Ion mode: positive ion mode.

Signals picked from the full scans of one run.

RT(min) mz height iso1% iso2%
0.85 120.065 5.4e1 - -
0.85 312.818 2.8e1 - -
0.85 131.052 5.5e1 - -
0.85 176.890 3.7e1 - -
0.86 285.013 2.8e1 - -
0.87 118.087 2.9e1 - -
0.88 203.054 3.1e1 - -
0.89 513.122 3.1e1 - -
0.90 348.769 5.0e1 - -
0.92 106.049 2.2e1 - -
0.93 271.079 5.0e1 - -
0.93 134.043 4.5e1 - -
0.93 883.248 4.2e1 73 -
0.94 146.091 5.5e1 - -
0.94 541.131 5.2e1 - -
0.94 679.203 4.1e1 - -
0.94 713.193 3.9e1 - -
0.94 115.038 3.5e1 - -
0.94 187.108 3.4e1 - -
0.94 157.015 3.3e1 - -
0.95 673.164 5.4e1 - -
0.95 150.070 2.8e1 - -
0.96 837.120 5.6e1 - -
0.96 613.157 4.0e1 - -
0.96 805.178 3.7e1 46 -
0.96 275.995 3.7e1 - -
0.96 332.134 3.4e1 - -
0.96 824.142 1.6e1 - -
0.97 499.112 5.4e1 - -
0.97 531.055 3.8e1 - -
0.97 875.083 2.0e1 - -
0.97 462.177 1.7e1 - -
0.97 433.011 1.2e1 - -
0.98 247.044 5.8e1 - -
0.98 861.126 3.2e1 - -
0.98 278.041 2.6e1 - -
1.00 174.885 2.3e1 - -
1.00 222.943 2.2e1 - -
1.00 695.030 2.1e1 - -
1.00 285.916 1.6e1 - -
